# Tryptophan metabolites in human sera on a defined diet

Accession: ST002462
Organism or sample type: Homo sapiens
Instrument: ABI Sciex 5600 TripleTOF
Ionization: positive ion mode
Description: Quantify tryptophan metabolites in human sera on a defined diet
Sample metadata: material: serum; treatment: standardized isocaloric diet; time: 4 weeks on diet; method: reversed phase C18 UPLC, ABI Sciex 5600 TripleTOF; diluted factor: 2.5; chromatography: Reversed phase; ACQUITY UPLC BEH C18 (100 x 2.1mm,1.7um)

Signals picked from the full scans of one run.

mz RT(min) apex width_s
413.316 8.93 3.1e2 14
140.105 8.93 3.0e2 9
392.334 8.93 2.9e2 9
353.356 8.93 2.8e2 21
351.344 8.93 2.8e2 14
234.007 8.93 2.8e2 11
151.127 8.93 2.7e2 9
236.193 8.93 2.7e2 41
235.195 8.93 2.6e2 14
343.247 8.93 2.6e2 18
161.027 8.93 2.4e2 11
84.966 8.93 2.3e2 21
341.198 8.93 2.1e2 34
123.091 8.93 2.1e2 34
129.081 8.93 2.0e2 18
161.113 8.93 1.8e2 11
94.973 8.93 1.8e2 16
137.108 8.93 1.7e2 16
302.177 8.93 1.7e2 16
215.188 8.93 1.7e2 25
303.921 8.93 1.6e2 9
132.015 8.93 1.6e2 39
215.113 8.93 1.4e2 23
182.173 8.93 1.4e2 16
178.142 8.93 1.4e2 18
251.192 8.93 1.3e2 28
145.062 8.93 1.3e2 41
175.994 8.93 1.3e2 11
352.286 8.93 1.3e2 7
383.337 8.93 1.2e2 44
203.163 8.93 1.2e2 11
100.084 8.93 1.2e2 69
207.122 8.93 1.2e2 23
158.097 8.93 1.1e2 23
243.910 8.93 1.1e2 41
158.170 8.93 1.0e2 21
186.240 8.93 9.2e1 23
84.951 8.93 7.0e1 23
172.150 8.97 5.0e2 9
333.252 8.97 5.0e2 14
55.937 8.97 2.4e2 34
311.184 8.97 1.5e2 23
94.073 8.97 9.8e1 21
169.106 8.97 8.9e1 18
233.136 8.97 6.1e1 21
154.981 8.97 5.8e1 14
89.947 9.01 7.8e2 16
122.107 9.01 7.0e2 18
118.097 9.01 4.9e2 16
190.952 9.01 4.7e2 14
100.965 9.01 4.6e2 14
238.144 9.01 4.2e2 9
126.971 9.01 4.2e2 21
274.204 9.01 3.5e2 9
148.134 9.01 3.3e2 9
177.106 9.01 3.0e2 16
156.981 9.01 2.9e2 28
130.062 9.01 2.8e2 44
199.118 9.01 2.7e2 9
300.178 9.01 2.5e2 23
127.051 9.01 2.3e2 21
138.992 9.01 2.3e2 11
150.142 9.01 2.2e2 14
142.979 9.01 2.1e2 14
253.205 9.01 2.0e2 9
97.962 9.01 1.8e2 30
102.021 9.01 1.7e2 21
134.084 9.01 1.5e2 16
125.975 9.01 1.4e2 37
110.018 9.01 1.4e2 16
107.960 9.01 1.4e2 14
198.170 9.01 1.4e2 16
267.151 9.01 1.4e2 60
144.115 9.01 1.4e2 23
125.999 9.01 1.4e2 14
182.980 9.01 1.4e2 18
111.053 9.01 8.4e1 23
99.052 9.01 8.1e1 74
186.168 9.01 7.8e1 18
135.056 9.01 7.5e1 23
83.944 9.01 7.2e1 18
91.511 9.01 6.8e1 18
115.062 9.01 6.1e1 32
95.093 9.05 4.8e2 9
81.076 9.05 3.3e2 14
137.145 9.05 3.1e2 9
121.112 9.05 2.2e2 14
105.079 9.05 1.6e2 14
157.138 9.05 1.3e2 30
97.073 9.05 9.1e1 23
56.015 9.05 6.1e1 23
85.071 9.09 6.0e2 14
297.203 9.09 3.6e2 7
234.116 9.09 3.2e2 16
149.108 9.09 3.1e2 18
123.127 9.09 2.9e2 23
136.124 9.09 2.5e2 18
137.074 9.09 2.3e2 14
123.066 9.09 2.0e2 60
109.075 9.09 2.0e2 21
184.904 9.09 1.9e2 18
305.194 9.09 1.9e2 16
144.079 9.09 1.8e2 34
151.089 9.09 1.8e2 16
219.126 9.09 1.7e2 9
188.075 9.09 1.4e2 28
116.985 9.09 1.3e2 44
157.099 9.09 1.2e2 30
141.104 9.09 1.1e2 30
108.970 9.09 9.3e1 51
253.135 9.09 8.9e1 21
130.098 9.09 8.3e1 25
119.095 9.20 8.6e2 11
211.118 9.20 4.4e2 18
193.105 9.20 3.2e2 14
309.205 9.20 1.2e2 25
281.168 9.24 4.5e2 18
241.169 9.24 3.5e2 34
194.137 9.24 2.4e2 60
312.103 9.24 2.3e2 9
224.094 9.24 1.4e2 23
326.200 9.24 1.1e2 18
160.976 9.24 1.0e2 37
97.109 9.24 9.0e1 16
142.101 9.24 8.2e1 14
233.140 9.28 3.2e2 11
339.304 9.28 2.8e2 11
379.300 9.28 2.0e2 16
94.973 9.28 1.5e2 16
104.017 9.28 1.2e2 34
84.050 9.28 1.1e2 30
140.002 9.28 7.7e1 14
87.948 9.28 7.4e1 9
68.998 9.28 6.5e1 41
86.066 9.28 6.3e1 25
104.079 9.28 5.3e1 25
160.113 9.28 4.2e1 11
263.154 9.32 2.0e2 9
176.992 9.32 2.0e2 16
101.972 9.32 1.6e2 55
309.241 9.32 8.7e1 14
325.199 9.35 1.6e2 25
169.103 9.35 1.4e2 37
70.996 9.35 1.2e2 18
310.273 9.35 1.2e2 23
403.139 9.35 1.0e2 12
441.358 9.35 9.6e1 11
182.980 9.35 9.3e1 87
159.131 9.35 8.9e1 18
100.940 9.35 8.3e1 14
327.120 9.35 8.1e1 16
67.032 9.35 7.3e1 30
221.142 9.39 5.0e2 12
183.120 9.39 3.8e2 12
97.972 9.39 3.5e2 28
220.203 9.39 3.5e2 18
371.145 9.39 3.3e2 16
147.128 9.39 3.1e2 34
87.051 9.39 3.0e2 9
330.303 9.39 2.2e2 14
171.165 9.39 1.7e2 23
261.174 9.39 1.7e2 21
270.309 9.39 1.4e2 46
283.146 9.39 1.4e2 12
101.948 9.39 1.4e2 51
175.132 9.39 1.4e2 9
250.206 9.39 1.4e2 28
103.964 9.39 1.2e2 80
79.005 9.39 6.2e1 25
271.236 9.47 7.8e2 18
293.172 9.47 6.2e2 11
315.214 9.47 3.7e2 18
209.138 9.47 3.0e2 11
153.069 9.47 9.2e1 41
381.234 9.47 8.6e1 18
126.975 9.51 4.5e2 117
226.204 9.51 1.6e2 14
141.001 9.51 1.4e2 32
173.133 9.51 1.4e2 9
128.982 9.51 1.2e2 16
133.942 9.51 1.1e2 14
196.160 9.51 8.5e1 16
98.992 9.51 7.0e1 60
86.103 9.51 6.2e1 46
212.187 9.55 8.8e2 9
345.261 9.55 7.7e2 14
387.247 9.55 6.1e2 21
270.236 9.55 5.9e2 14
294.276 9.55 3.8e2 14
214.201 9.55 3.7e2 9
249.138 9.55 2.9e2 11
100.965 9.55 2.8e2 14
257.167 9.55 2.6e2 28
197.173 9.55 2.6e2 11
279.190 9.55 2.5e2 9
195.159 9.55 2.4e2 21
159.979 9.55 2.4e2 14
235.156 9.55 2.3e2 23
97.962 9.55 1.9e2 7
427.245 9.55 1.7e2 14
185.134 9.55 1.6e2 39
122.975 9.55 1.6e2 21
177.145 9.55 1.5e2 23
210.170 9.55 1.5e2 14
141.105 9.55 1.4e2 23
239.152 9.55 1.3e2 18
115.950 9.55 1.2e2 18
85.947 9.55 1.1e2 51
105.078 9.55 1.0e2 11
99.957 9.55 9.2e1 23
198.139 9.55 8.6e1 23
232.161 9.58 7.1e2 9
342.235 9.58 2.4e2 28
250.169 9.58 2.0e2 18
158.134 9.58 1.3e2 11
274.119 9.58 1.1e2 30
234.007 9.58 9.1e1 23
271.181 9.58 8.1e1 30
85.001 9.58 6.9e1 53
239.263 9.58 6.3e1 9
253.169 9.62 6.9e2 11
307.187 9.62 5.1e2 9
413.227 9.62 4.8e2 18
143.973 9.62 3.9e2 48
251.154 9.62 3.6e2 11
155.122 9.62 3.4e2 11
215.150 9.62 3.0e2 21
203.074 9.62 2.4e2 51
127.050 9.62 2.2e2 30
413.315 9.62 2.1e2 18
341.133 9.62 1.9e2 41
113.044 9.62 1.6e2 64
268.135 9.62 1.6e2 21
399.245 9.62 1.6e2 18
137.072 9.62 1.4e2 9
102.099 9.62 1.4e2 94
170.135 9.62 1.4e2 67
167.088 9.62 1.3e2 18
199.118 9.62 1.2e2 14
291.191 9.62 1.2e2 28
186.005 9.62 1.1e2 18
125.072 9.62 1.1e2 14
258.915 9.62 1.1e2 11
271.293 9.62 1.0e2 23
249.174 9.62 9.7e1 25
324.255 9.62 9.5e1 18
144.012 9.62 9.0e1 46
355.148 9.66 7.4e2 12
111.090 9.66 4.5e2 9
207.159 9.66 3.9e2 23
313.175 9.66 1.7e2 9
252.130 9.66 1.1e2 28
336.166 9.66 9.3e1 41
350.272 9.70 5.8e2 18
139.088 9.70 2.4e2 12
163.090 9.70 1.2e2 44
143.118 9.70 7.0e1 21
197.101 9.74 4.1e2 9
230.172 9.74 2.3e2 23
138.141 9.74 1.5e2 14
269.166 9.78 5.9e2 11
343.192 9.78 3.2e2 16
237.137 9.78 3.0e2 11
223.156 9.78 2.8e2 23
302.174 9.78 1.2e2 32
372.147 9.78 1.0e2 34
125.975 9.78 9.9e1 28
145.064 9.78 8.3e1 37
178.142 9.78 7.8e1 14
355.216 9.81 4.7e2 23
224.189 9.81 3.8e2 14
263.154 9.81 3.6e2 14
213.133 9.81 2.9e2 16
264.186 9.81 2.7e2 9
191.125 9.81 2.7e2 11
279.188 9.81 2.4e2 14
197.141 9.81 8.6e1 18
390.295 9.81 7.5e1 11
189.147 9.81 6.6e1 23
59.053 9.81 5.4e1 11
309.205 9.85 3.0e2 11
188.073 9.85 1.1e2 32
123.109 9.85 1.1e2 37
342.137 9.85 9.2e1 16
161.112 9.85 7.9e1 25
98.068 9.85 6.6e1 14
139.124 9.89 7.6e2 9
121.112 9.89 2.6e2 18
310.198 9.89 1.5e2 30
167.124 9.89 1.4e2 25
207.123 9.89 1.3e2 16
199.112 9.89 1.2e2 14
242.204 9.89 9.5e1 18
233.141 9.89 6.0e1 16
83.056 9.89 5.5e1 16
149.107 9.93 3.7e2 7
236.964 9.93 3.2e2 62
368.284 9.93 3.1e2 18
143.122 9.93 3.0e2 9
117.969 9.93 2.9e2 9
235.157 9.93 2.9e2 14
110.018 9.93 2.1e2 11
128.082 9.93 1.4e2 11
116.985 9.93 1.2e2 53
79.059 9.93 6.4e1 14
309.241 9.93 6.4e1 23
125.107 9.97 8.6e2 11
226.205 9.97 8.2e2 9
269.203 9.97 4.0e2 25
153.106 9.97 3.9e2 9
209.176 9.97 3.9e2 9
157.138 9.97 3.1e2 11
135.093 9.97 2.6e2 14
274.123 9.97 6.3e1 25
181.141 10.04 3.4e2 14
223.191 10.04 3.1e2 9
163.128 10.04 2.7e2 12
413.260 10.08 2.5e2 9
477.361 10.08 1.9e2 23
371.354 10.08 1.5e2 9
227.156 10.08 1.4e2 25
188.074 10.08 1.4e2 30
221.138 10.08 1.4e2 14
353.241 10.08 1.3e2 21
218.128 10.08 1.1e2 21
323.185 10.08 9.7e1 32
99.957 10.08 8.6e1 34
381.231 10.08 8.6e1 30
189.143 10.08 7.5e1 11
111.126 10.08 6.9e1 23
186.003 10.08 5.7e1 14
184.903 10.08 5.3e1 9
393.320 10.12 3.4e2 14
299.172 10.12 3.0e2 18
261.159 10.12 1.6e2 78
267.151 10.12 8.7e1 18
172.010 10.12 6.4e1 30
212.186 10.16 1.1e2 16
123.109 10.16 8.3e1 37
172.150 10.20 3.8e2 9
369.233 10.20 3.6e2 18
305.192 10.20 1.4e2 23
200.184 10.20 1.2e2 34
74.065 10.20 7.1e1 60
331.247 10.24 4.4e2 14
353.318 10.24 4.1e2 16
355.107 10.24 3.5e2 11
354.325 10.24 2.7e2 23
132.015 10.24 2.3e2 11
97.963 10.24 1.6e2 16
129.080 10.24 1.5e2 64
268.134 10.24 1.4e2 23
155.019 10.24 1.2e2 21
158.018 10.24 7.1e1 30
55.012 10.27 3.0e2 44
297.163 10.27 2.8e2 14
367.265 10.27 1.9e2 23
328.288 10.27 1.8e2 18
140.105 10.27 1.3e2 39
225.171 10.27 9.3e1 16
86.067 10.27 5.9e1 30
373.264 10.31 7.9e2 16
98.969 10.31 7.4e2 44
117.945 10.31 6.9e2 37
122.107 10.31 5.8e2 48
115.974 10.31 5.5e2 21
383.213 10.31 5.5e2 14
239.115 10.31 4.4e2 12
352.353 10.31 4.2e2 48
387.281 10.31 4.2e2 16
169.103 10.31 4.1e2 14
186.975 10.31 4.0e2 51
293.168 10.31 3.9e2 7
124.098 10.31 3.5e2 48
107.094 10.31 3.5e2 9
274.203 10.31 3.5e2 18
209.139 10.31 3.5e2 14
220.135 10.31 3.4e2 39
310.271 10.31 3.4e2 14
114.101 10.31 3.2e2 28
190.953 10.31 3.2e2 28
364.254 10.31 3.0e2 14
100.965 10.31 2.8e2 78
291.189 10.31 2.8e2 14
185.133 10.31 2.7e2 21
311.184 10.31 2.6e2 32
279.124 10.31 2.6e2 37
140.082 10.31 2.6e2 23
141.972 10.31 2.4e2 53
123.065 10.31 2.4e2 23
114.981 10.31 2.4e2 23
235.194 10.31 2.4e2 34
123.092 10.31 2.3e2 28
119.097 10.31 2.3e2 21
326.118 10.31 2.3e2 14
209.175 10.31 2.2e2 11
187.115 10.31 2.1e2 14
348.254 10.31 2.1e2 23
145.968 10.31 2.0e2 16
351.344 10.31 2.0e2 53
